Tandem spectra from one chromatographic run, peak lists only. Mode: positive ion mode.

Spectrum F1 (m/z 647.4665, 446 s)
m/z 190.126 intensiteit 73
m/z 215.126 intensiteit 65
m/z 219.916 intensiteit 70
m/z 276.909 intensiteit 77
m/z 305.157 intensiteit 67
m/z 342.060 intensiteit 67
m/z 368.435 intensiteit 73
m/z 483.371 intensiteit 71
m/z 487.559 intensiteit 68
m/z 609.830 intensiteit 100

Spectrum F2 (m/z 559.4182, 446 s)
m/z 107.965 intensiteit 9
m/z 173.078 intensiteit 10
m/z 184.893 intensiteit 17
m/z 199.012 intensiteit 9
m/z 281.305 intensiteit 10
m/z 325.294 intensiteit 13
m/z 347.262 intensiteit 10
m/z 474.342 intensiteit 10
m/z 477.216 intensiteit 10
m/z 559.417 intensiteit 100

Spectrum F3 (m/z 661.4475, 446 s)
m/z 142.939 intensiteit 22
m/z 229.134 intensiteit 26
m/z 306.121 intensiteit 23
m/z 312.992 intensiteit 26
m/z 314.169 intensiteit 26
m/z 355.380 intensiteit 23
m/z 440.248 intensiteit 24
m/z 526.863 intensiteit 23
m/z 577.769 intensiteit 27
m/z 661.446 intensiteit 100

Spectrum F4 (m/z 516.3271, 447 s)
m/z 100.932 intensiteit 64
m/z 130.158 intensiteit 52
m/z 184.883 intensiteit 56
m/z 185.885 intensiteit 58
m/z 202.124 intensiteit 57
m/z 252.885 intensiteit 55
m/z 273.126 intensiteit 60
m/z 404.208 intensiteit 66
m/z 456.307 intensiteit 100
m/z 463.332 intensiteit 62

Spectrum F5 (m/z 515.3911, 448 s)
m/z 109.097 intensiteit 12
m/z 123.114 intensiteit 8
m/z 132.964 intensiteit 9
m/z 143.011 intensiteit 9
m/z 147.040 intensiteit 8
m/z 229.041 intensiteit 8
m/z 236.998 intensiteit 9
m/z 237.050 intensiteit 9
m/z 487.779 intensiteit 9
m/z 515.395 intensiteit 100

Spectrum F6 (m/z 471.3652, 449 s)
m/z 116.057 intensiteit 7
m/z 141.002 intensiteit 8
m/z 166.088 intensiteit 9
m/z 228.999 intensiteit 7
m/z 337.175 intensiteit 9
m/z 345.275 intensiteit 7
m/z 429.301 intensiteit 8
m/z 464.199 intensiteit 8
m/z 469.380 intensiteit 7
m/z 471.369 intensiteit 100

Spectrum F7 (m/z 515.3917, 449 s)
m/z 107.090 intensiteit 13
m/z 145.048 intensiteit 15
m/z 156.135 intensiteit 12
m/z 184.894 intensiteit 20
m/z 185.140 intensiteit 14
m/z 197.117 intensiteit 13
m/z 243.079 intensiteit 12
m/z 260.706 intensiteit 17
m/z 482.532 intensiteit 15
m/z 515.396 intensiteit 100

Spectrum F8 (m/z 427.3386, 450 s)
m/z 109.101 intensiteit 15
m/z 186.880 intensiteit 12
m/z 212.037 intensiteit 14
m/z 227.114 intensiteit 15
m/z 228.114 intensiteit 14
m/z 255.102 intensiteit 25
m/z 311.299 intensiteit 16
m/z 385.238 intensiteit 12
m/z 425.240 intensiteit 13
m/z 427.339 intensiteit 100

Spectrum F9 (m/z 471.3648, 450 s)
m/z 116.053 intensiteit 20
m/z 128.957 intensiteit 18
m/z 129.990 intensiteit 17
m/z 172.114 intensiteit 49
m/z 184.886 intensiteit 16
m/z 252.882 intensiteit 17
m/z 304.758 intensiteit 16
m/z 367.665 intensiteit 16
m/z 424.260 intensiteit 14
m/z 471.362 intensiteit 100

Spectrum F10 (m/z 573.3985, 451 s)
m/z 152.118 intensiteit 17
m/z 184.896 intensiteit 17
m/z 216.140 intensiteit 17
m/z 276.188 intensiteit 17
m/z 339.181 intensiteit 20
m/z 465.752 intensiteit 17
m/z 517.242 intensiteit 16
m/z 536.326 intensiteit 15
m/z 540.849 intensiteit 16
m/z 573.401 intensiteit 100

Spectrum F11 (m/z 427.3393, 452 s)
m/z 129.917 intensiteit 10
m/z 168.089 intensiteit 10
m/z 205.121 intensiteit 12
m/z 225.109 intensiteit 11
m/z 255.093 intensiteit 21
m/z 297.114 intensiteit 13
m/z 311.297 intensiteit 17
m/z 340.155 intensiteit 11
m/z 341.141 intensiteit 12
m/z 427.342 intensiteit 100

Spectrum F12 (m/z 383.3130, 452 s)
m/z 171.106 intensiteit 35
m/z 180.078 intensiteit 29
m/z 184.880 intensiteit 18
m/z 279.196 intensiteit 26
m/z 324.325 intensiteit 31
m/z 372.957 intensiteit 4
m/z 383.318 intensiteit 100

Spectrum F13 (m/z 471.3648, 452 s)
m/z 115.025 intensiteit 49
m/z 116.054 intensiteit 32
m/z 129.990 intensiteit 38
m/z 133.994 intensiteit 48
m/z 172.115 intensiteit 100
m/z 173.120 intensiteit 83
m/z 184.894 intensiteit 42
m/z 264.113 intensiteit 47
m/z 337.193 intensiteit 43
m/z 471.364 intensiteit 71

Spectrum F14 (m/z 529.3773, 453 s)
m/z 143.015 intensiteit 16
m/z 203.854 intensiteit 18
m/z 243.057 intensiteit 17
m/z 293.188 intensiteit 25
m/z 308.012 intensiteit 20
m/z 342.262 intensiteit 19
m/z 343.199 intensiteit 17
m/z 453.738 intensiteit 16
m/z 482.391 intensiteit 16
m/z 529.372 intensiteit 100

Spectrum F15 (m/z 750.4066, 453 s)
m/z 387.207 intensiteit 7
m/z 653.312 intensiteit 6
m/z 693.348 intensiteit 30
m/z 694.349 intensiteit 14
m/z 695.352 intensiteit 17
m/z 696.349 intensiteit 7
m/z 709.379 intensiteit 100
m/z 710.386 intensiteit 56
m/z 711.381 intensiteit 56
m/z 712.381 intensiteit 31

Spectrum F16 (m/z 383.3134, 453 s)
m/z 232.967 intensiteit 17
m/z 324.325 intensiteit 18
m/z 381.135 intensiteit 15
m/z 383.310 intensiteit 100

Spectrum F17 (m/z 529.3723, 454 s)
m/z 245.137 intensiteit 29
m/z 286.903 intensiteit 24
m/z 305.136 intensiteit 27
m/z 323.329 intensiteit 31
m/z 437.254 intensiteit 23
m/z 476.725 intensiteit 29
m/z 483.349 intensiteit 24
m/z 483.384 intensiteit 21
m/z 527.420 intensiteit 21
m/z 529.374 intensiteit 100

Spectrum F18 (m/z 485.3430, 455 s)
m/z 131.056 intensiteit 31
m/z 140.138 intensiteit 30
m/z 164.925 intensiteit 27
m/z 178.120 intensiteit 25
m/z 187.896 intensiteit 35
m/z 204.924 intensiteit 31
m/z 383.099 intensiteit 24
m/z 402.753 intensiteit 26
m/z 416.420 intensiteit 28
m/z 485.336 intensiteit 100

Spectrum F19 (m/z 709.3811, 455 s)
m/z 158.963 intensiteit 41
m/z 226.958 intensiteit 33
m/z 309.988 intensiteit 36
m/z 312.298 intensiteit 35
m/z 382.293 intensiteit 33
m/z 411.702 intensiteit 36
m/z 628.405 intensiteit 36
m/z 698.628 intensiteit 39
m/z 707.487 intensiteit 44
m/z 709.382 intensiteit 100

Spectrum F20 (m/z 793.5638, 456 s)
m/z 184.894 intensiteit 14
m/z 268.952 intensiteit 16
m/z 288.971 intensiteit 15
m/z 371.245 intensiteit 13
m/z 447.722 intensiteit 13
m/z 474.204 intensiteit 16
m/z 584.790 intensiteit 18
m/z 682.562 intensiteit 13
m/z 709.393 intensiteit 17
m/z 793.560 intensiteit 100

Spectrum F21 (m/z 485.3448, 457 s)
m/z 182.894 intensiteit 32
m/z 200.870 intensiteit 33
m/z 217.101 intensiteit 43
m/z 274.929 intensiteit 31
m/z 330.965 intensiteit 38
m/z 342.274 intensiteit 31
m/z 373.277 intensiteit 34
m/z 401.668 intensiteit 46
m/z 426.818 intensiteit 36
m/z 485.343 intensiteit 100

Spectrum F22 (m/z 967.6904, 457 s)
m/z 134.993 intensiteit 16
m/z 184.897 intensiteit 16
m/z 238.112 intensiteit 19
m/z 242.933 intensiteit 15
m/z 307.802 intensiteit 18
m/z 320.847 intensiteit 14
m/z 346.792 intensiteit 18
m/z 371.180 intensiteit 21
m/z 537.401 intensiteit 16
m/z 967.690 intensiteit 100

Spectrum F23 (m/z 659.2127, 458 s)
m/z 163.902 intensiteit 15
m/z 252.873 intensiteit 24
m/z 323.151 intensiteit 16
m/z 408.128 intensiteit 17
m/z 417.229 intensiteit 17
m/z 429.072 intensiteit 16
m/z 547.090 intensiteit 100
m/z 548.094 intensiteit 43
m/z 549.089 intensiteit 76
m/z 603.174 intensiteit 16

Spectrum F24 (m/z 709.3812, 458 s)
m/z 182.902 intensiteit 16
m/z 226.967 intensiteit 14
m/z 325.308 intensiteit 21
m/z 353.268 intensiteit 15
m/z 480.719 intensiteit 14
m/z 632.434 intensiteit 15
m/z 705.469 intensiteit 15
m/z 706.024 intensiteit 20
m/z 706.505 intensiteit 100
m/z 707.517 intensiteit 40

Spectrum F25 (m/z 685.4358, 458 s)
m/z 124.121 intensiteit 33
m/z 143.864 intensiteit 44
m/z 158.967 intensiteit 33
m/z 174.090 intensiteit 32
m/z 215.129 intensiteit 54
m/z 225.226 intensiteit 39
m/z 329.244 intensiteit 44
m/z 381.291 intensiteit 33
m/z 683.416 intensiteit 46
m/z 685.435 intensiteit 100

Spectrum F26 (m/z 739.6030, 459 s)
m/z 107.971 intensiteit 10
m/z 193.091 intensiteit 9
m/z 223.089 intensiteit 9
m/z 287.127 intensiteit 8
m/z 381.297 intensiteit 100
m/z 382.304 intensiteit 26
m/z 385.232 intensiteit 23
m/z 427.204 intensiteit 8
m/z 579.105 intensiteit 8
m/z 737.502 intensiteit 38

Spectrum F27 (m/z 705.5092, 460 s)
m/z 158.963 intensiteit 12
m/z 253.139 intensiteit 13
m/z 274.147 intensiteit 14
m/z 288.731 intensiteit 13
m/z 402.842 intensiteit 15
m/z 566.335 intensiteit 13
m/z 569.380 intensiteit 15
m/z 657.636 intensiteit 13
m/z 703.511 intensiteit 19
m/z 705.514 intensiteit 100

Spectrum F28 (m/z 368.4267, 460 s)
m/z 130.156 intensiteit 10
m/z 186.181 intensiteit 12
m/z 195.802 intensiteit 15
m/z 198.763 intensiteit 15
m/z 284.230 intensiteit 13
m/z 284.294 intensiteit 13
m/z 284.747 intensiteit 18
m/z 320.095 intensiteit 13
m/z 324.333 intensiteit 25
m/z 368.425 intensiteit 100

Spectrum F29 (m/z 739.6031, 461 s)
m/z 158.964 intensiteit 27
m/z 162.999 intensiteit 23
m/z 182.888 intensiteit 25
m/z 226.942 intensiteit 29
m/z 327.812 intensiteit 23
m/z 381.305 intensiteit 100
m/z 382.295 intensiteit 55
m/z 664.812 intensiteit 26
m/z 706.464 intensiteit 24
m/z 736.674 intensiteit 20

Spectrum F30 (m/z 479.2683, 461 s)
m/z 185.891 intensiteit 10
m/z 220.035 intensiteit 9
m/z 224.817 intensiteit 10
m/z 283.281 intensiteit 12
m/z 405.263 intensiteit 10
m/z 418.210 intensiteit 9
m/z 446.779 intensiteit 9
m/z 477.294 intensiteit 10
m/z 477.343 intensiteit 9
m/z 479.266 intensiteit 100

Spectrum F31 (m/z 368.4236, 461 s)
m/z 128.138 intensiteit 58
m/z 166.869 intensiteit 78
m/z 170.872 intensiteit 27
m/z 184.888 intensiteit 78
m/z 240.149 intensiteit 39
m/z 246.980 intensiteit 75
m/z 283.271 intensiteit 100
m/z 311.080 intensiteit 64
m/z 328.389 intensiteit 25
m/z 346.696 intensiteit 72

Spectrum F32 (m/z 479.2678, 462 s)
m/z 107.965 intensiteit 9
m/z 235.053 intensiteit 9
m/z 289.848 intensiteit 9
m/z 308.967 intensiteit 9
m/z 361.849 intensiteit 12
m/z 371.165 intensiteit 10
m/z 379.122 intensiteit 10
m/z 463.256 intensiteit 9
m/z 477.505 intensiteit 11
m/z 479.271 intensiteit 100

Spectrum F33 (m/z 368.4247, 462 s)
m/z 111.090 intensiteit 26
m/z 133.145 intensiteit 22
m/z 191.069 intensiteit 26
m/z 199.044 intensiteit 23
m/z 232.941 intensiteit 25
m/z 309.691 intensiteit 32
m/z 310.820 intensiteit 22
m/z 324.329 intensiteit 22
m/z 325.334 intensiteit 22
m/z 368.428 intensiteit 100

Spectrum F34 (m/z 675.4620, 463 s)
m/z 158.961 intensiteit 55
m/z 184.885 intensiteit 53
m/z 217.098 intensiteit 63
m/z 284.825 intensiteit 51
m/z 320.869 intensiteit 48
m/z 368.788 intensiteit 46
m/z 369.193 intensiteit 55
m/z 430.130 intensiteit 48
m/z 537.400 intensiteit 100
m/z 605.837 intensiteit 47

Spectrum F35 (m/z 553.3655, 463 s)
m/z 95.007 intensiteit 47
m/z 107.969 intensiteit 47
m/z 154.974 intensiteit 46
m/z 157.889 intensiteit 50
m/z 264.868 intensiteit 54
m/z 327.106 intensiteit 49
m/z 327.328 intensiteit 51
m/z 387.135 intensiteit 65
m/z 550.617 intensiteit 69
m/z 551.417 intensiteit 100

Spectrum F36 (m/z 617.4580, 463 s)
m/z 101.064 intensiteit 12
m/z 176.104 intensiteit 13
m/z 199.024 intensiteit 15
m/z 240.959 intensiteit 14
m/z 294.136 intensiteit 13
m/z 326.159 intensiteit 12
m/z 521.318 intensiteit 12
m/z 551.410 intensiteit 12
m/z 567.420 intensiteit 12
m/z 617.461 intensiteit 100

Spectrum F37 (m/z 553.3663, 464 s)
m/z 159.083 intensiteit 38
m/z 185.080 intensiteit 41
m/z 226.946 intensiteit 46
m/z 299.341 intensiteit 33
m/z 326.316 intensiteit 35
m/z 471.361 intensiteit 35
m/z 550.628 intensiteit 100
m/z 551.409 intensiteit 45
m/z 551.630 intensiteit 35
m/z 551.812 intensiteit 40

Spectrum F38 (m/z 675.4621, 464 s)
m/z 158.968 intensiteit 64
m/z 184.885 intensiteit 48
m/z 215.108 intensiteit 55
m/z 265.970 intensiteit 48
m/z 317.728 intensiteit 61
m/z 332.843 intensiteit 55
m/z 537.436 intensiteit 51
m/z 538.391 intensiteit 86
m/z 673.462 intensiteit 65
m/z 675.460 intensiteit 100

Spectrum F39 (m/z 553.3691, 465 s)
m/z 149.122 intensiteit 45
m/z 153.078 intensiteit 49
m/z 225.102 intensiteit 46
m/z 226.945 intensiteit 62
m/z 257.246 intensiteit 55
m/z 298.350 intensiteit 46
m/z 299.347 intensiteit 71
m/z 326.304 intensiteit 81
m/z 550.618 intensiteit 55
m/z 551.625 intensiteit 100

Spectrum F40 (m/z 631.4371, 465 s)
m/z 122.847 intensiteit 20
m/z 200.858 intensiteit 23
m/z 209.079 intensiteit 20
m/z 215.072 intensiteit 19
m/z 232.970 intensiteit 19
m/z 371.163 intensiteit 33
m/z 588.567 intensiteit 18
m/z 628.407 intensiteit 21
m/z 629.363 intensiteit 18
m/z 631.441 intensiteit 100

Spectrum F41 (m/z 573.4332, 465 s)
m/z 168.941 intensiteit 10
m/z 284.827 intensiteit 8
m/z 301.213 intensiteit 10
m/z 346.786 intensiteit 7
m/z 451.738 intensiteit 8
m/z 536.287 intensiteit 8
m/z 569.355 intensiteit 9
m/z 570.383 intensiteit 9
m/z 571.375 intensiteit 16
m/z 573.431 intensiteit 100

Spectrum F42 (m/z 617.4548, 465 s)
m/z 168.935 intensiteit 43
m/z 177.027 intensiteit 32
m/z 186.951 intensiteit 35
m/z 240.961 intensiteit 100
m/z 247.019 intensiteit 33
m/z 294.156 intensiteit 34
m/z 409.149 intensiteit 71
m/z 577.340 intensiteit 32
m/z 584.355 intensiteit 33
m/z 617.455 intensiteit 88

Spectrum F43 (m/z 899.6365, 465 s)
m/z 143.132 intensiteit 14
m/z 210.055 intensiteit 13
m/z 226.950 intensiteit 18
m/z 252.885 intensiteit 14
m/z 321.863 intensiteit 13
m/z 386.225 intensiteit 14
m/z 537.392 intensiteit 81
m/z 538.395 intensiteit 100
m/z 539.393 intensiteit 25
m/z 540.395 intensiteit 15

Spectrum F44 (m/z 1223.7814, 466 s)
m/z 240.960 intensiteit 15
m/z 371.934 intensiteit 13
m/z 409.147 intensiteit 30
m/z 411.149 intensiteit 21
m/z 577.331 intensiteit 100
m/z 578.336 intensiteit 54
m/z 579.334 intensiteit 53
m/z 580.339 intensiteit 34
m/z 709.382 intensiteit 49
m/z 710.388 intensiteit 28

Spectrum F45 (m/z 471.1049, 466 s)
m/z 112.943 intensiteit 8
m/z 114.009 intensiteit 10
m/z 116.053 intensiteit 100
m/z 117.054 intensiteit 8
m/z 128.141 intensiteit 8
m/z 172.115 intensiteit 61
m/z 173.118 intensiteit 9
m/z 184.885 intensiteit 11
m/z 208.075 intensiteit 10
m/z 471.110 intensiteit 20

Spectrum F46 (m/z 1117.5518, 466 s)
m/z 116.053 intensiteit 10
m/z 172.115 intensiteit 40
m/z 173.119 intensiteit 6
m/z 286.033 intensiteit 7
m/z 288.032 intensiteit 6
m/z 471.105 intensiteit 100
m/z 472.105 intensiteit 23
m/z 473.102 intensiteit 66
m/z 474.106 intensiteit 12
m/z 475.101 intensiteit 10

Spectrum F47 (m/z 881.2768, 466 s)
m/z 116.052 intensiteit 21
m/z 172.115 intensiteit 62
m/z 173.119 intensiteit 8
m/z 268.026 intensiteit 8
m/z 286.036 intensiteit 11
m/z 471.105 intensiteit 100
m/z 472.106 intensiteit 27
m/z 473.103 intensiteit 82
m/z 474.107 intensiteit 16
m/z 475.103 intensiteit 13

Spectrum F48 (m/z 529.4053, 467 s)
m/z 99.996 intensiteit 9
m/z 109.101 intensiteit 9
m/z 133.025 intensiteit 9
m/z 143.012 intensiteit 11
m/z 143.115 intensiteit 14
m/z 161.055 intensiteit 10
m/z 189.057 intensiteit 9
m/z 400.320 intensiteit 9
m/z 527.380 intensiteit 10
m/z 529.405 intensiteit 100

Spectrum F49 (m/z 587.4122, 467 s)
m/z 242.235 intensiteit 15
m/z 284.276 intensiteit 18
m/z 311.314 intensiteit 17
m/z 411.988 intensiteit 17
m/z 498.367 intensiteit 16
m/z 557.972 intensiteit 18
m/z 584.359 intensiteit 17
m/z 584.846 intensiteit 16
m/z 585.886 intensiteit 15
m/z 587.410 intensiteit 100

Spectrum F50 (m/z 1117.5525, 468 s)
m/z 116.053 intensiteit 12
m/z 128.143 intensiteit 7
m/z 172.116 intensiteit 42
m/z 270.025 intensiteit 4
m/z 286.033 intensiteit 7
m/z 471.107 intensiteit 100
m/z 472.109 intensiteit 25
m/z 473.102 intensiteit 55
m/z 474.108 intensiteit 11
m/z 475.099 intensiteit 9

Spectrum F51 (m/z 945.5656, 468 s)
m/z 95.104 intensiteit 9
m/z 172.115 intensiteit 21
m/z 226.956 intensiteit 12
m/z 227.079 intensiteit 24
m/z 320.864 intensiteit 10
m/z 387.138 intensiteit 10
m/z 481.906 intensiteit 9
m/z 537.396 intensiteit 100
m/z 538.398 intensiteit 33
m/z 539.386 intensiteit 14

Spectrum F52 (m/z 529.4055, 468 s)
m/z 115.016 intensiteit 19
m/z 124.132 intensiteit 19
m/z 143.018 intensiteit 48
m/z 161.022 intensiteit 19
m/z 167.071 intensiteit 19
m/z 203.002 intensiteit 19
m/z 255.952 intensiteit 21
m/z 360.331 intensiteit 20
m/z 373.187 intensiteit 20
m/z 529.398 intensiteit 100

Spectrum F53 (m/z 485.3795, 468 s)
m/z 184.890 intensiteit 11
m/z 185.123 intensiteit 10
m/z 282.705 intensiteit 13
m/z 320.836 intensiteit 11
m/z 336.163 intensiteit 13
m/z 357.146 intensiteit 13
m/z 405.306 intensiteit 10
m/z 447.283 intensiteit 10
m/z 479.188 intensiteit 14
m/z 485.381 intensiteit 100

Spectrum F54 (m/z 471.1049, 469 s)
m/z 116.053 intensiteit 17
m/z 117.055 intensiteit 9
m/z 172.116 intensiteit 100
m/z 173.120 intensiteit 9
m/z 207.975 intensiteit 9
m/z 218.069 intensiteit 14
m/z 286.024 intensiteit 9
m/z 287.919 intensiteit 9
m/z 426.188 intensiteit 9
m/z 471.101 intensiteit 13

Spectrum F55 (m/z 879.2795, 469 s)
m/z 116.052 intensiteit 34
m/z 172.115 intensiteit 59
m/z 173.120 intensiteit 10
m/z 286.038 intensiteit 10
m/z 395.168 intensiteit 9
m/z 471.105 intensiteit 100
m/z 472.106 intensiteit 30
m/z 473.102 intensiteit 61
m/z 474.103 intensiteit 14
m/z 537.396 intensiteit 12

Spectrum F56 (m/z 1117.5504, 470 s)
m/z 116.053 intensiteit 13
m/z 172.115 intensiteit 54
m/z 173.124 intensiteit 6
m/z 286.035 intensiteit 15
m/z 471.105 intensiteit 100
m/z 472.106 intensiteit 18
m/z 473.102 intensiteit 49
m/z 474.107 intensiteit 11
m/z 475.098 intensiteit 8
m/z 537.404 intensiteit 7

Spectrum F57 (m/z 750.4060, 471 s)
m/z 653.318 intensiteit 6
m/z 693.352 intensiteit 28
m/z 694.359 intensiteit 9
m/z 695.344 intensiteit 10
m/z 696.357 intensiteit 7
m/z 709.380 intensiteit 100
m/z 710.382 intensiteit 41
m/z 711.378 intensiteit 59
m/z 712.377 intensiteit 26
m/z 713.391 intensiteit 6

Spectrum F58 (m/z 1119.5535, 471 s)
m/z 128.142 intensiteit 10
m/z 172.115 intensiteit 71
m/z 270.028 intensiteit 10
m/z 471.107 intensiteit 100
m/z 472.108 intensiteit 33
m/z 473.100 intensiteit 74
m/z 474.104 intensiteit 14
m/z 475.098 intensiteit 25
m/z 537.393 intensiteit 31
m/z 538.389 intensiteit 18

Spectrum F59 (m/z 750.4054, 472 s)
m/z 631.431 intensiteit 5
m/z 653.315 intensiteit 5
m/z 693.350 intensiteit 20
m/z 694.350 intensiteit 10
m/z 695.345 intensiteit 8
m/z 709.380 intensiteit 100
m/z 710.384 intensiteit 43
m/z 711.380 intensiteit 45
m/z 712.381 intensiteit 19
m/z 713.386 intensiteit 5

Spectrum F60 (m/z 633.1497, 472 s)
m/z 194.187 intensiteit 25
m/z 207.927 intensiteit 25
m/z 227.036 intensiteit 26
m/z 300.979 intensiteit 23
m/z 302.071 intensiteit 28
m/z 356.079 intensiteit 26
m/z 431.079 intensiteit 28
m/z 453.361 intensiteit 28
m/z 631.436 intensiteit 63
m/z 633.145 intensiteit 100

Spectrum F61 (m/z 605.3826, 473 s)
m/z 220.986 intensiteit 10
m/z 229.107 intensiteit 10
m/z 230.824 intensiteit 11
m/z 282.281 intensiteit 11
m/z 369.234 intensiteit 12
m/z 486.408 intensiteit 12
m/z 537.396 intensiteit 100
m/z 538.393 intensiteit 57
m/z 539.391 intensiteit 33
m/z 603.405 intensiteit 14

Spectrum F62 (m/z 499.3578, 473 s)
m/z 241.198 intensiteit 29
m/z 248.251 intensiteit 38
m/z 264.307 intensiteit 41
m/z 299.034 intensiteit 39
m/z 344.239 intensiteit 33
m/z 390.333 intensiteit 31
m/z 460.816 intensiteit 32
m/z 497.331 intensiteit 34
m/z 497.817 intensiteit 36
m/z 499.360 intensiteit 100

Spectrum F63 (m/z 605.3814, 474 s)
m/z 222.984 intensiteit 12
m/z 310.300 intensiteit 20
m/z 371.214 intensiteit 12
m/z 419.117 intensiteit 14
m/z 535.122 intensiteit 12
m/z 536.966 intensiteit 12
m/z 537.388 intensiteit 100
m/z 538.398 intensiteit 54
m/z 539.392 intensiteit 32
m/z 603.444 intensiteit 13

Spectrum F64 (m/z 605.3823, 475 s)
m/z 209.139 intensiteit 8
m/z 441.212 intensiteit 9
m/z 464.741 intensiteit 7
m/z 533.774 intensiteit 8
m/z 537.196 intensiteit 9
m/z 537.393 intensiteit 100
m/z 538.400 intensiteit 28
m/z 539.385 intensiteit 18
m/z 603.392 intensiteit 8
m/z 603.504 intensiteit 10

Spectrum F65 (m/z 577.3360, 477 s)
m/z 123.119 intensiteit 25
m/z 168.937 intensiteit 48
m/z 194.951 intensiteit 25
m/z 218.969 intensiteit 27
m/z 240.958 intensiteit 100
m/z 242.956 intensiteit 41
m/z 244.956 intensiteit 24
m/z 357.161 intensiteit 28
m/z 411.185 intensiteit 24
m/z 575.418 intensiteit 29

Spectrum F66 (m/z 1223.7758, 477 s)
m/z 240.957 intensiteit 15
m/z 409.146 intensiteit 21
m/z 537.393 intensiteit 13
m/z 577.332 intensiteit 100
m/z 578.334 intensiteit 60
m/z 579.332 intensiteit 86
m/z 580.336 intensiteit 18
m/z 581.332 intensiteit 15
m/z 709.383 intensiteit 35
m/z 710.383 intensiteit 17

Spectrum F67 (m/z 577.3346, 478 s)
m/z 143.019 intensiteit 20
m/z 168.935 intensiteit 40
m/z 170.936 intensiteit 17
m/z 186.949 intensiteit 36
m/z 232.102 intensiteit 16
m/z 240.960 intensiteit 100
m/z 242.959 intensiteit 70
m/z 409.159 intensiteit 21
m/z 545.370 intensiteit 15
m/z 575.394 intensiteit 31

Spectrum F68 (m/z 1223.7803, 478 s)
m/z 242.965 intensiteit 12
m/z 409.146 intensiteit 30
m/z 537.394 intensiteit 15
m/z 577.337 intensiteit 100
m/z 578.339 intensiteit 39
m/z 579.333 intensiteit 44
m/z 580.336 intensiteit 17
m/z 709.381 intensiteit 44
m/z 710.383 intensiteit 12
m/z 711.383 intensiteit 12

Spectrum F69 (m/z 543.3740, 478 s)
m/z 109.099 intensiteit 32
m/z 164.923 intensiteit 32
m/z 195.026 intensiteit 30
m/z 197.070 intensiteit 32
m/z 216.985 intensiteit 35
m/z 218.998 intensiteit 35
m/z 234.017 intensiteit 33
m/z 333.113 intensiteit 44
m/z 540.396 intensiteit 100
m/z 541.356 intensiteit 32

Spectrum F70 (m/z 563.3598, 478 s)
m/z 151.078 intensiteit 32
m/z 153.089 intensiteit 53
m/z 179.076 intensiteit 35
m/z 197.081 intensiteit 65
m/z 200.106 intensiteit 33
m/z 310.316 intensiteit 46
m/z 329.211 intensiteit 33
m/z 503.332 intensiteit 40
m/z 561.334 intensiteit 33
m/z 561.396 intensiteit 100

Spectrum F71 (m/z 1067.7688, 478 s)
m/z 532.525 intensiteit 19
m/z 537.395 intensiteit 60
m/z 548.867 intensiteit 19
m/z 551.410 intensiteit 32
m/z 552.418 intensiteit 32
m/z 553.303 intensiteit 22
m/z 553.369 intensiteit 100
m/z 554.372 intensiteit 77
m/z 555.371 intensiteit 27
m/z 556.381 intensiteit 21

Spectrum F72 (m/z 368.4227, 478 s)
m/z 110.861 intensiteit 14
m/z 197.063 intensiteit 20
m/z 208.090 intensiteit 19
m/z 268.006 intensiteit 14
m/z 281.051 intensiteit 15
m/z 284.287 intensiteit 15
m/z 320.063 intensiteit 17
m/z 325.308 intensiteit 16
m/z 329.186 intensiteit 15
m/z 368.423 intensiteit 100

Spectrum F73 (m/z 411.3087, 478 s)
m/z 109.066 intensiteit 48
m/z 117.054 intensiteit 54
m/z 154.125 intensiteit 48
m/z 210.085 intensiteit 36
m/z 225.118 intensiteit 40
m/z 259.233 intensiteit 48
m/z 260.828 intensiteit 42
m/z 301.134 intensiteit 51
m/z 338.942 intensiteit 52
m/z 411.306 intensiteit 100

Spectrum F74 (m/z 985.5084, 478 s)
m/z 116.052 intensiteit 21
m/z 172.117 intensiteit 32
m/z 286.035 intensiteit 13
m/z 360.717 intensiteit 13
m/z 471.106 intensiteit 100
m/z 471.318 intensiteit 11
m/z 472.102 intensiteit 17
m/z 473.101 intensiteit 67
m/z 474.111 intensiteit 13
m/z 917.612 intensiteit 14

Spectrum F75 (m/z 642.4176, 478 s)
m/z 147.117 intensiteit 73
m/z 152.103 intensiteit 49
m/z 235.055 intensiteit 71
m/z 284.270 intensiteit 49
m/z 291.112 intensiteit 67
m/z 347.178 intensiteit 100
m/z 423.206 intensiteit 57
m/z 511.778 intensiteit 46
m/z 537.396 intensiteit 59
m/z 611.414 intensiteit 45

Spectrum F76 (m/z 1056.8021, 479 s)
m/z 537.398 intensiteit 100
m/z 538.401 intensiteit 100
m/z 539.400 intensiteit 55
m/z 540.399 intensiteit 16
m/z 541.399 intensiteit 6

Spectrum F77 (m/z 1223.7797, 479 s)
m/z 240.963 intensiteit 16
m/z 409.145 intensiteit 19
m/z 411.146 intensiteit 14
m/z 577.335 intensiteit 100
m/z 578.339 intensiteit 45
m/z 579.334 intensiteit 67
m/z 580.348 intensiteit 31
m/z 709.384 intensiteit 33
m/z 710.384 intensiteit 36
m/z 711.379 intensiteit 13

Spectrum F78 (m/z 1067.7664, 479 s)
m/z 211.215 intensiteit 13
m/z 493.896 intensiteit 12
m/z 537.392 intensiteit 24
m/z 538.339 intensiteit 14
m/z 538.401 intensiteit 23
m/z 539.397 intensiteit 29
m/z 548.383 intensiteit 12
m/z 551.416 intensiteit 19
m/z 553.367 intensiteit 100
m/z 554.381 intensiteit 53

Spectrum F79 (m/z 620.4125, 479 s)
m/z 181.948 intensiteit 28
m/z 222.948 intensiteit 35
m/z 240.958 intensiteit 100
m/z 241.960 intensiteit 28
m/z 242.957 intensiteit 41
m/z 409.147 intensiteit 65
m/z 411.143 intensiteit 24
m/z 577.334 intensiteit 81
m/z 579.343 intensiteit 57
m/z 620.415 intensiteit 50

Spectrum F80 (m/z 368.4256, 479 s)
m/z 147.115 intensiteit 31
m/z 152.890 intensiteit 30
m/z 153.067 intensiteit 45
m/z 206.100 intensiteit 23
m/z 251.113 intensiteit 25
m/z 306.958 intensiteit 31
m/z 307.056 intensiteit 22
m/z 349.110 intensiteit 25
m/z 349.887 intensiteit 23
m/z 368.427 intensiteit 100

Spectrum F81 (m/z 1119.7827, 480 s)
m/z 116.055 intensiteit 8
m/z 128.145 intensiteit 6
m/z 172.116 intensiteit 19
m/z 471.108 intensiteit 26
m/z 472.114 intensiteit 6
m/z 473.111 intensiteit 15
m/z 474.098 intensiteit 7
m/z 537.398 intensiteit 100
m/z 538.397 intensiteit 33
m/z 539.394 intensiteit 5

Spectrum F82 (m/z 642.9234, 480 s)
m/z 130.158 intensiteit 34
m/z 147.116 intensiteit 100
m/z 189.130 intensiteit 32
m/z 215.084 intensiteit 27
m/z 235.054 intensiteit 66
m/z 291.117 intensiteit 69
m/z 329.174 intensiteit 27
m/z 347.177 intensiteit 94
m/z 441.294 intensiteit 99
m/z 586.387 intensiteit 30

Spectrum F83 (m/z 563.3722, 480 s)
m/z 156.143 intensiteit 84
m/z 179.069 intensiteit 69
m/z 287.141 intensiteit 73
m/z 289.164 intensiteit 58
m/z 311.298 intensiteit 73
m/z 457.516 intensiteit 73
m/z 560.378 intensiteit 100
m/z 560.418 intensiteit 61
m/z 561.343 intensiteit 65
m/z 561.401 intensiteit 92

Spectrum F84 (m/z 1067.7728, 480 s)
m/z 295.901 intensiteit 12
m/z 537.398 intensiteit 20
m/z 551.414 intensiteit 30
m/z 552.418 intensiteit 15
m/z 552.452 intensiteit 12
m/z 553.372 intensiteit 100
m/z 553.460 intensiteit 13
m/z 554.372 intensiteit 49
m/z 555.371 intensiteit 26
m/z 556.355 intensiteit 15

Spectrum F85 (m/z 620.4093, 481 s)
m/z 168.937 intensiteit 28
m/z 188.951 intensiteit 18
m/z 240.962 intensiteit 72
m/z 242.958 intensiteit 37
m/z 409.147 intensiteit 47
m/z 411.148 intensiteit 23
m/z 577.336 intensiteit 21
m/z 578.346 intensiteit 15
m/z 579.336 intensiteit 28
m/z 620.415 intensiteit 100

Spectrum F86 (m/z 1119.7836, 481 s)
m/z 172.115 intensiteit 15
m/z 268.026 intensiteit 5
m/z 471.107 intensiteit 18
m/z 472.116 intensiteit 12
m/z 473.107 intensiteit 15
m/z 474.110 intensiteit 12
m/z 475.102 intensiteit 7
m/z 537.397 intensiteit 100
m/z 538.399 intensiteit 34
m/z 539.400 intensiteit 10

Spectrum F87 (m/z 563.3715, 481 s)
m/z 162.126 intensiteit 80
m/z 197.081 intensiteit 60
m/z 208.133 intensiteit 36
m/z 254.163 intensiteit 38
m/z 449.269 intensiteit 36
m/z 501.362 intensiteit 61
m/z 529.324 intensiteit 37
m/z 560.396 intensiteit 36
m/z 561.400 intensiteit 84
m/z 563.380 intensiteit 100

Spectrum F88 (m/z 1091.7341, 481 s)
m/z 240.961 intensiteit 29
m/z 242.956 intensiteit 17
m/z 409.149 intensiteit 20
m/z 410.157 intensiteit 15
m/z 411.134 intensiteit 12
m/z 577.335 intensiteit 100
m/z 577.900 intensiteit 10
m/z 578.337 intensiteit 45
m/z 579.331 intensiteit 25
m/z 580.344 intensiteit 25

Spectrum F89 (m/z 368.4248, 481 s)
m/z 179.977 intensiteit 36
m/z 195.995 intensiteit 24
m/z 202.181 intensiteit 39
m/z 263.044 intensiteit 24
m/z 266.994 intensiteit 41
m/z 276.069 intensiteit 32
m/z 324.329 intensiteit 22
m/z 365.029 intensiteit 35
m/z 368.424 intensiteit 100

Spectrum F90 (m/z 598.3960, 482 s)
m/z 151.113 intensiteit 10
m/z 169.079 intensiteit 10
m/z 223.125 intensiteit 9
m/z 225.115 intensiteit 9
m/z 255.227 intensiteit 10
m/z 283.269 intensiteit 19
m/z 331.172 intensiteit 12
m/z 340.358 intensiteit 11
m/z 596.374 intensiteit 9
m/z 598.397 intensiteit 100

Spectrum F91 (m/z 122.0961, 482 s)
m/z 106.066 intensiteit 98
m/z 106.101 intensiteit 20
m/z 107.073 intensiteit 100
m/z 120.092 intensiteit 47

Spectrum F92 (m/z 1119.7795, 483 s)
m/z 116.051 intensiteit 10
m/z 172.114 intensiteit 23
m/z 471.108 intensiteit 46
m/z 472.108 intensiteit 21
m/z 473.101 intensiteit 33
m/z 474.101 intensiteit 13
m/z 537.394 intensiteit 100
m/z 537.747 intensiteit 8
m/z 538.403 intensiteit 52
m/z 539.395 intensiteit 17

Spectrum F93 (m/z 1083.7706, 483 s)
m/z 226.946 intensiteit 30
m/z 227.967 intensiteit 17
m/z 370.210 intensiteit 17
m/z 403.157 intensiteit 27
m/z 436.248 intensiteit 17
m/z 461.261 intensiteit 17
m/z 499.284 intensiteit 15
m/z 538.400 intensiteit 19
m/z 1083.765 intensiteit 100
m/z 1083.780 intensiteit 87

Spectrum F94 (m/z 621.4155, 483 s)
m/z 170.938 intensiteit 25
m/z 240.961 intensiteit 58
m/z 242.959 intensiteit 100
m/z 409.141 intensiteit 62
m/z 411.144 intensiteit 48
m/z 537.398 intensiteit 29
m/z 538.416 intensiteit 32
m/z 579.330 intensiteit 58
m/z 580.337 intensiteit 40
m/z 621.418 intensiteit 82

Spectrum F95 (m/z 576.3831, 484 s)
m/z 122.094 intensiteit 11
m/z 168.940 intensiteit 25
m/z 170.944 intensiteit 12
m/z 178.945 intensiteit 14
m/z 186.946 intensiteit 16
m/z 240.962 intensiteit 47
m/z 411.149 intensiteit 15
m/z 573.385 intensiteit 13
m/z 574.401 intensiteit 12
m/z 576.382 intensiteit 100

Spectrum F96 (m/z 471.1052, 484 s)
m/z 115.945 intensiteit 58
m/z 116.053 intensiteit 100
m/z 125.061 intensiteit 48
m/z 154.055 intensiteit 36
m/z 168.105 intensiteit 36
m/z 172.112 intensiteit 75
m/z 173.117 intensiteit 86
m/z 284.018 intensiteit 39
m/z 286.037 intensiteit 37
m/z 469.409 intensiteit 55

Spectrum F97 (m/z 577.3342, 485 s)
m/z 122.096 intensiteit 23
m/z 133.081 intensiteit 24
m/z 168.935 intensiteit 28
m/z 240.959 intensiteit 100
m/z 242.959 intensiteit 29
m/z 350.199 intensiteit 34
m/z 535.252 intensiteit 30
m/z 537.387 intensiteit 26
m/z 575.411 intensiteit 48
m/z 577.342 intensiteit 59

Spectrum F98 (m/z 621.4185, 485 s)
m/z 168.941 intensiteit 39
m/z 222.947 intensiteit 40
m/z 240.960 intensiteit 72
m/z 242.955 intensiteit 85
m/z 411.147 intensiteit 32
m/z 577.328 intensiteit 32
m/z 579.336 intensiteit 29
m/z 580.335 intensiteit 26
m/z 619.424 intensiteit 27
m/z 621.422 intensiteit 100

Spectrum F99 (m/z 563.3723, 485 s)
m/z 163.113 intensiteit 41
m/z 169.198 intensiteit 34
m/z 274.177 intensiteit 35
m/z 299.296 intensiteit 52
m/z 389.280 intensiteit 32
m/z 427.220 intensiteit 42
m/z 518.885 intensiteit 40
m/z 538.291 intensiteit 34
m/z 560.214 intensiteit 32
m/z 561.400 intensiteit 100

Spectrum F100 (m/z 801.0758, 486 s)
m/z 162.935 intensiteit 72
m/z 238.954 intensiteit 67
m/z 375.194 intensiteit 55
m/z 509.160 intensiteit 58
m/z 543.372 intensiteit 96
m/z 543.871 intensiteit 54
m/z 544.868 intensiteit 100
m/z 749.354 intensiteit 47
m/z 751.370 intensiteit 63
m/z 797.538 intensiteit 47

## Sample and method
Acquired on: maXis
This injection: run type: standard; method: Bruker maXis qTOF, positive ESI, C18 reversed phase LC-MS/MS; material: natural product library compound MLS001159063
Title: NIH Natural Products Library
